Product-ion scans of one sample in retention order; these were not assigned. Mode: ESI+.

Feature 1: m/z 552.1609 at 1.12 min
#m/z|интенсивность (%)
543.3693|3.8
541.7406|4.4
535.8666|7.4
528.7823|5.9
523.3346|4.4
519.9869|4.2
519.1467|5.1
518.0333|6.3
512.9927|5.7
509.0413|4.3
507.9926|5.0
506.1629|7.0
504.8961|9.8
493.0893|4.5
492.1786|4.0
491.5234|4.4
490.1461|4.6
488.9601|4.2
483.9299|4.9
478.2425|4.2
469.0551|4.6
458.7411|5.8
409.7412|4.0
392.0841|7.0
389.0857|5.0
387.9816|24.8
387.1234|10.9
386.9685|100.0
385.9815|61.4
385.0287|8.8
373.1486|3.8
369.3968|5.2
343.9329|7.1
310.0533|3.8
220.9905|4.0
211.9563|3.8

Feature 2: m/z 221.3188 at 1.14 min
#m/z|интенсивность (%)
219.1772|10.6
217.9275|13.1
216.9580|13.9
203.2285|11.3
203.1417|42.2
202.9337|52.5
192.9593|22.8
191.9282|100.0
191.0227|68.1
182.9585|11.1
179.0845|24.9
177.0390|72.2
175.8969|26.4
173.9279|39.3
173.1419|7.3
164.9781|31.4
163.0520|12.6
160.8961|20.6
150.8969|23.0
147.9907|14.6
137.0494|65.8
131.0216|57.2
121.1462|13.5
120.1469|29.7
111.1036|61.2

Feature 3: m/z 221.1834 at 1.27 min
#m/z|интенсивность (%)
208.8968|10.4
203.8320|8.1
203.1047|97.0
202.0830|40.6
199.8945|8.5
193.0507|33.0
191.1435|100.0
186.8974|19.4
179.2084|5.4
179.0401|13.5
176.9279|49.6
175.0530|19.9
165.0597|40.3
162.0512|6.1
161.0166|22.3
159.0488|5.3
153.0531|22.5
151.1770|15.2
146.8958|8.6
145.0799|4.2
137.1174|65.8
123.0218|23.5
119.0604|8.7
111.1212|91.8
109.1462|15.4
106.8970|46.4

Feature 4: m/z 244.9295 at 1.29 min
#m/z|интенсивность (%)
242.9284|7.6
233.9595|8.8
227.1076|52.6
226.0674|15.9
225.0905|45.1
224.8342|8.5
221.8503|14.4
217.0858|78.0
216.0768|15.7
215.0853|100.0
209.1370|30.2
203.9211|10.3
201.2065|9.4
201.0150|62.3
200.1518|20.1
199.0246|16.9
196.9280|19.6
187.1712|27.7
186.7728|10.8
186.2108|72.5
185.0976|13.2
179.2016|14.3
172.9907|14.2
171.1466|10.9
170.1158|7.7
161.1882|14.1
159.1387|14.0
157.0263|16.9
148.0538|10.7
136.0382|14.2
133.0845|8.2
131.0596|20.4
128.9589|11.1
120.0973|57.1
110.1054|7.8
107.1149|7.0

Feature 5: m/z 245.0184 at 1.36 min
#m/z|интенсивность (%)
241.9903|5.6
232.9905|5.3
229.9902|9.5
228.1217|5.2
228.0074|15.4
227.2192|7.5
227.0523|57.6
226.0957|9.0
225.9110|17.2
225.0110|26.4
217.0178|68.7
216.1154|10.5
215.1706|100.0
209.0293|26.7
203.9590|16.5
203.0227|9.6
200.9734|37.1
200.0538|23.6
199.0099|36.6
189.0759|19.7
188.1154|12.3
186.1555|46.9
182.9279|9.1
173.1156|5.8
168.0216|13.0
167.0839|7.1
160.9950|6.6
152.0842|35.7
145.1463|7.3
143.0214|9.2
139.0218|15.2
136.0530|12.8
124.9657|16.7
120.0731|62.9
111.0844|11.2

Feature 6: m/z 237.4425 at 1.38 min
#m/z|интенсивность (%)
219.2370|7.4
219.0244|100.0
218.2050|11.7
217.8743|5.6
217.2080|6.1
215.8899|3.3
208.1117|6.6
205.8964|3.8
192.9899|26.3
190.9895|12.2
178.0845|6.0
176.9613|9.0
165.8812|4.6
165.0927|3.6
163.0230|3.6
159.0828|10.7
153.0245|11.1
139.1544|4.7
118.1303|4.5
111.0420|3.9

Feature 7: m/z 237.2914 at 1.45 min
#m/z|интенсивность (%)
221.0532|5.6
219.0261|100.0
217.9685|16.4
217.1200|39.5
207.9807|4.1
207.0966|14.0
203.0434|3.1
202.0843|3.2
201.1780|3.2
195.0394|9.5
192.9482|16.4
191.0429|14.5
178.9900|7.3
176.9344|5.0
175.0779|18.8
153.0046|9.5
117.9907|4.4

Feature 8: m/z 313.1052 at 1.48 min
#m/z|интенсивность (%)
311.3344|16.4
309.0631|18.1
297.1774|12.6
296.1026|20.2
295.0735|100.0
294.0960|61.7
293.8649|12.0
293.0510|70.1
277.1179|46.5
271.0219|31.1
268.1467|11.1
267.0118|41.2
266.1906|10.5
261.1099|11.4
256.0129|33.7
254.1794|25.5
253.1379|32.7
249.0639|19.0
248.1156|11.8
246.9590|11.3
240.8529|16.6
239.1436|44.6
235.8395|31.3
233.8727|12.4
232.9904|11.4
192.0528|13.8
176.9614|15.7
172.1699|14.1
167.0531|10.2
162.9757|15.2
149.1230|17.2
146.9285|10.5
141.1554|12.9
137.0720|17.2
133.1147|21.5
109.0768|15.0

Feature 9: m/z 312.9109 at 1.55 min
#m/z|интенсивность (%)
295.1275|100.0
294.1557|60.2
293.1989|36.1
292.8656|12.0
291.0546|17.0
284.1180|10.7
278.7098|13.6
277.2119|50.1
272.0528|15.8
270.9070|17.6
269.0204|25.9
268.2210|24.0
257.2042|33.0
256.0869|12.5
255.1855|14.3
253.1528|17.2
252.9438|14.6
251.9279|13.6
251.1200|26.1
249.9285|38.5
241.0446|20.2
238.9884|17.5
235.9623|18.1
235.0054|10.9
226.8031|11.2
199.9280|23.0
196.9905|12.5
194.0233|16.9
181.9906|18.9
157.8656|10.4
156.1469|14.2
151.1745|10.8
135.0237|12.5
130.9904|21.4
121.1552|12.8
109.1075|24.7

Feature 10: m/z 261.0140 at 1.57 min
#m/z|интенсивность (%)
258.9087|37.3
251.2066|15.9
244.9592|36.0
243.2845|29.2
243.0414|100.0
242.8035|22.7
241.8510|30.0
241.0673|33.7
233.0260|15.2
231.8968|29.0
231.1453|98.9
226.1157|28.9
225.0219|15.5
219.9902|13.6
219.1215|16.7
215.9554|17.1
215.0451|42.6
214.2056|68.9
213.9093|53.7
213.0869|46.6
210.8345|18.4
205.0259|30.0
203.9358|21.4
201.0243|34.0
187.0671|29.2
181.0188|27.5
176.0524|23.4
173.1471|14.0
155.9910|39.6
146.9408|34.2
138.1760|16.6
136.0593|75.5
129.0704|47.1
117.0541|43.2
113.0844|18.9
110.0843|28.8

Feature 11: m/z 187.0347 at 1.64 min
#m/z|интенсивность (%)
167.1132|100.0
166.8090|42.3
157.9904|71.3
157.0882|82.3
143.8959|11.2
143.1510|74.3
142.8833|73.6
140.9895|21.4
133.9503|14.9
113.9317|29.1
109.1038|54.2

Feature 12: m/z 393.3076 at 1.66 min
#m/z|интенсивность (%)
391.1077|8.8
389.8664|13.6
380.0899|12.4
378.3068|10.9
377.1942|13.9
376.2253|34.2
375.2089|20.7
374.9329|18.0
374.1340|10.4
372.4593|12.9
372.0119|11.9
365.9063|9.1
365.7479|10.8
351.8808|12.5
349.1702|11.9
348.0502|10.1
332.9757|15.2
331.9403|20.8
331.0090|10.9
320.0160|13.0
311.2076|9.6
305.9522|9.7
299.0215|9.5
279.0724|15.4
269.2130|41.4
268.1553|100.0
267.1080|25.7
258.9822|40.2
253.2093|9.8
251.2092|9.0
251.0110|9.5
229.0124|9.2
224.8972|9.5
211.0604|14.7
195.1156|8.8
149.8786|12.0

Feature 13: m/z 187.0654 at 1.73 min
#m/z|интенсивность (%)
179.9571|8.0
176.1552|18.6
169.0630|41.5
168.8806|35.7
167.0541|100.0
163.8656|17.2
161.9545|13.3
161.8066|20.0
158.0836|17.4
144.0001|35.5
142.9888|13.9
141.0206|15.5
134.0217|15.5
126.1055|18.8
118.0472|10.0
114.9907|31.1
107.0220|40.1

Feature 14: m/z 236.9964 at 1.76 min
#m/z|интенсивность (%)
233.0259|6.8
219.0066|100.0
218.0210|7.4
217.0558|31.4
211.8656|3.4
208.1210|6.1
207.8967|7.7
201.0617|6.3
193.0104|30.4
192.0529|3.5
191.0283|8.9
190.0531|3.1
189.0783|12.6
178.9727|9.0
177.0639|7.7
176.1558|4.8
167.0362|3.6
153.1473|3.2
152.9811|19.5
148.9960|8.5
147.0610|5.7
145.0532|4.0
139.0262|7.2
137.1116|3.3
136.9641|5.2
135.1096|7.6
123.1438|4.9
118.0184|3.5
111.0524|3.1

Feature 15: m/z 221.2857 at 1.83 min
#m/z|интенсивность (%)
218.1155|12.4
203.9907|18.7
203.1238|27.5
202.9263|11.5
201.8493|51.5
201.0466|100.0
199.9594|15.5
192.9285|20.3
191.0875|9.1
190.8916|3.1
179.0880|27.0
178.8035|22.1
177.0844|18.5
175.0602|71.1
173.0533|25.7
168.9904|27.3
161.2094|39.7
159.0643|20.6
157.0841|51.3
141.0532|22.5
137.0452|9.1
136.9671|35.6
135.1398|40.9
133.0841|27.6
121.1158|17.8
118.9699|38.6
113.0847|4.8
111.0746|77.1

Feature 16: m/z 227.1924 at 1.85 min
#m/z|интенсивность (%)
225.0237|37.7
214.9282|13.0
209.1463|100.0
207.9986|43.3
207.1497|10.8
207.0056|25.2
202.8972|5.5
191.1151|8.9
189.9904|10.2
183.9914|7.9
182.9741|14.2
155.0845|6.0
149.1652|8.3
129.0217|4.7
122.0733|6.9
120.9910|8.3
105.0217|5.1

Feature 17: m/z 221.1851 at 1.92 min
#m/z|интенсивность (%)
203.0980|34.9
202.8449|50.8
202.1410|91.9
201.0865|35.6
197.8350|15.9
196.1217|8.1
193.0407|19.3
192.0478|19.8
191.0499|36.2
189.9917|44.9
185.1636|44.5
184.1164|12.4
177.9902|17.6
177.1439|35.1
176.0524|7.2
174.9581|10.2
172.9908|23.6
166.0220|44.6
163.1280|31.4
159.9584|15.4
159.0991|100.0
155.9275|6.0
147.0530|33.7
145.0216|47.3
141.0280|40.5
111.0119|60.1

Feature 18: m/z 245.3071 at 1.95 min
#m/z|интенсивность (%)
233.8345|6.2
228.7722|7.4
227.9544|7.7
227.2229|21.0
227.0280|12.1
226.0304|25.4
224.9977|18.0
222.0218|9.7
217.0771|42.2
216.0703|12.8
215.1127|100.0
212.0356|29.0
209.0847|6.2
207.0846|8.9
203.9170|5.5
200.8998|10.8
199.1042|33.1
198.1964|6.9
197.0252|6.5
187.1807|25.7
186.9595|11.2
186.1493|39.4
178.9711|10.0
173.1469|12.2
172.0554|11.7
171.1781|12.3
169.1008|10.4
163.0740|4.0
161.1282|6.6
153.9905|9.1
149.0219|4.3
143.1447|8.0
120.1127|42.1
119.0985|22.7
107.1251|6.4
103.0199|6.1

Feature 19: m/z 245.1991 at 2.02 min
#m/z|интенсивность (%)
241.7404|9.0
234.9904|13.9
228.0824|5.3
227.0676|61.6
225.0112|34.5
223.8992|5.6
221.9704|5.5
217.0432|40.9
216.1787|5.6
215.9276|11.5
215.0842|100.0
212.1468|11.3
209.0299|6.2
201.2198|5.0
201.1132|25.7
199.9914|10.2
199.1591|11.7
197.1158|10.4
189.1215|14.1
187.0228|11.2
186.1906|56.9
183.1566|5.8
174.0234|7.2
173.0006|40.3
172.1116|34.3
168.8970|6.2
163.1455|5.0
161.0219|11.3
152.8969|16.1
147.0217|6.0
135.9905|10.3
132.1466|6.0
120.9903|9.1
120.1058|61.8
119.1150|4.9
115.9787|17.1

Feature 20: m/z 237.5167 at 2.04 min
#m/z|интенсивность (%)
221.0220|3.5
220.0181|3.4
219.9053|14.6
219.1761|9.6
218.9912|100.0
218.0796|3.7
195.0911|9.7
193.0208|42.2
191.0114|14.4
177.0125|6.5
164.9592|4.9
163.0312|6.8
152.9899|13.3
137.0632|5.0

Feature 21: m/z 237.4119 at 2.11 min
#m/z|интенсивность (%)
221.8968|15.0
219.0390|100.0
218.2022|6.0
218.0316|16.8
217.0992|11.3
205.1040|5.8
200.9099|5.7
199.0525|4.0
193.1378|4.6
192.9972|43.4
191.0248|18.1
190.0531|4.9
164.9321|4.8
163.1533|9.4
159.1156|5.7
154.0509|4.5
152.9963|12.2
148.9757|3.7
147.0219|3.1
136.1782|3.3
135.1443|3.8
117.9504|8.0
108.1152|3.4

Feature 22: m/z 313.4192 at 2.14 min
#m/z|интенсивность (%)
303.3350|23.0
297.0783|23.2
295.1573|100.0
294.3261|31.5
293.9352|40.6
289.7405|15.9
286.0225|11.0
281.2030|13.1
279.1485|20.5
278.2873|11.4
278.0332|25.4
277.0345|17.5
272.0580|19.3
270.9596|14.0
267.0531|12.9
265.7717|13.9
264.1158|37.9
261.2717|16.6
257.1555|16.2
256.9792|12.3
255.9985|26.7
254.0579|13.7
253.1689|26.7
245.0253|24.5
226.0530|20.3
220.8972|19.3
212.9547|13.6
211.9280|22.8
199.1781|14.2
184.9592|15.2
181.0107|37.3
125.1166|17.2
109.1298|51.7
101.1154|23.4

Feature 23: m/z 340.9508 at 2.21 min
#m/z|интенсивность (%)
338.8918|16.8
338.0845|17.8
326.9398|25.0
325.1470|18.8
323.2016|59.1
322.1259|100.0
321.0919|43.5
314.2396|18.0
313.8566|60.0
312.3459|47.7
311.1452|15.2
309.0708|15.2
305.8652|15.0
301.1789|14.9
297.0248|22.4
294.9753|67.6
285.2852|22.7
284.3018|20.4
283.1751|23.0
281.8804|17.4
280.1192|25.4
279.9279|15.3
275.1151|16.7
271.1479|16.0
267.1835|27.6
265.2242|22.5
261.8771|16.6
257.1624|24.2
250.0097|17.3
220.9579|40.3
219.7422|33.0
218.0528|15.6
211.1098|22.7
191.0985|34.7
165.1105|15.8
111.0711|21.8

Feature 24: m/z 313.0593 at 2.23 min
#m/z|интенсивность (%)
302.0841|40.6
297.1923|23.7
295.2207|100.0
294.0409|38.0
292.9734|35.7
290.0281|24.6
289.8349|21.6
288.7092|25.8
284.8243|19.3
284.1743|21.1
283.1566|66.2
281.0273|24.2
277.1721|32.2
267.0659|29.2
265.0848|20.4
257.1017|52.3
256.1199|53.0
255.2246|21.0
254.0844|22.5
253.0590|40.5
249.0538|35.2
239.9526|24.4
239.0452|28.9
238.1154|20.6
233.9592|29.0
221.1266|39.9
219.2093|21.9
209.1154|26.2
203.1138|55.8
196.9589|26.6
168.8828|22.0
165.1156|19.4
133.0302|47.3
124.0218|19.1
123.1465|24.0
100.9613|20.9

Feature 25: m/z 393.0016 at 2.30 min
#m/z|интенсивность (%)
390.9245|17.9
390.2340|13.7
385.1469|18.4
376.2130|10.8
375.9771|12.1
375.3443|20.1
375.0656|16.6
372.9528|10.1
357.2131|11.0
351.9994|12.9
349.1044|9.7
335.3389|29.2
335.0483|17.0
333.1693|16.4
303.2349|12.2
281.0621|10.3
280.2551|10.7
279.1811|17.9
279.0557|49.5
278.8320|16.1
269.1715|42.9
268.1619|100.0
260.9926|13.2
260.1105|15.6
258.9736|42.7
257.1645|16.1
251.1421|14.0
239.1782|11.6
227.1063|14.9
225.1302|10.4
211.0700|11.7
199.0989|14.1
197.2097|10.7
195.0667|12.1
167.0198|25.2
148.9988|74.5

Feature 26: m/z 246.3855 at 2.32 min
#m/z|интенсивность (%)
228.9642|10.3
228.1047|20.9
227.0988|26.8
226.1319|6.0
218.2169|11.0
218.0185|17.2
217.0671|82.0
216.1154|9.4
214.9906|4.7
209.9969|12.3
209.1089|24.9
203.9066|19.6
202.0832|6.2
201.0435|5.2
200.1693|12.4
199.0952|6.6
190.1460|4.4
189.0387|9.2
186.8972|5.7
185.1157|3.6
181.0550|8.7
174.9586|3.6
173.0374|8.4
163.0408|16.2
162.0526|5.6
161.0616|9.3
157.1466|5.0
144.0140|9.9
128.0847|5.5
123.1213|5.4
120.1321|100.0
119.0530|10.1
117.1156|7.8
107.1152|4.1
100.9904|7.8

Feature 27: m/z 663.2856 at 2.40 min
#m/z|интенсивность (%)
647.4621|9.1
645.9626|4.4
645.1689|6.0
644.7344|4.8
643.9307|9.5
639.6470|4.0
636.3358|3.8
628.0127|7.8
626.8906|6.5
625.9031|11.5
622.3219|6.0
617.7545|6.0
616.9006|3.3
615.7571|3.8
608.3620|11.7
607.5565|6.1
607.2817|84.1
604.9938|3.5
601.1190|3.2
593.2730|5.2
591.2095|3.5
582.0251|3.9
577.6704|5.3
572.4871|4.2
570.3032|3.3
559.3663|4.2
552.3323|19.2
551.6064|3.7
551.2598|100.0
547.9926|5.5
534.4594|4.5
496.7437|5.0
496.2139|13.8
495.2534|19.1
455.0534|4.0
334.2205|5.2

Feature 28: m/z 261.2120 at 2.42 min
#m/z|интенсивность (%)
245.0691|17.9
243.7737|20.6
243.0534|68.6
242.0159|40.9
241.0328|100.0
237.7717|8.3
233.9464|20.2
233.0790|59.0
232.8579|22.9
231.9410|13.4
221.8657|15.9
219.0616|61.8
217.8341|13.9
217.0694|55.1
216.8340|7.9
215.9314|59.8
215.1474|22.5
214.0985|8.4
212.0219|11.7
209.0533|7.1
203.0203|9.2
202.0219|13.3
201.0947|18.1
200.0216|9.5
199.0838|41.6
197.1469|22.0
194.0526|7.7
188.0504|17.2
185.0816|12.8
175.9286|8.7
171.1784|12.8
157.9411|9.4
155.0089|20.4
147.1053|7.5
146.8656|13.2
141.9893|22.4

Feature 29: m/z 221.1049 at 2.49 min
#m/z|интенсивность (%)
218.8923|3.4
217.0520|9.2
203.0194|46.6
202.0238|40.4
201.0418|42.7
198.0218|21.5
197.0550|13.6
195.9595|22.9
192.0838|8.9
191.1581|19.2
190.9282|14.6
185.0533|21.8
183.9597|16.9
182.9281|10.1
176.9261|9.2
175.0844|19.4
163.1860|27.0
155.0173|3.4
150.9273|17.4
150.1155|51.2
149.0904|40.3
147.0846|8.0
146.1142|7.2
144.8348|13.9
121.0830|5.0
111.0721|100.0
108.9584|9.9

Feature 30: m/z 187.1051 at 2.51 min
#m/z|интенсивность (%)
177.9593|21.4
168.9592|55.8
167.1782|30.8
163.8368|44.0
158.0421|4.1
156.9787|59.6
155.9905|37.2
149.0645|100.0
141.8950|21.4
141.0763|35.4
139.0289|38.2
135.9281|40.0
125.0533|18.4
118.9589|38.7
114.9675|28.4

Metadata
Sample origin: Fungi
Acquired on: amaZon X
Preparation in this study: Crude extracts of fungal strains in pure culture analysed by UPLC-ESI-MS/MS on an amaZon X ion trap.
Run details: material: crude extract of pure fungal culture; method: UPLC-ESI-MS/MS, amaZon X; setting: root endosphere isolate
Title: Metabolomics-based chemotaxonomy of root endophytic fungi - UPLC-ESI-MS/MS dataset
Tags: Endophytes, Fungi
Repository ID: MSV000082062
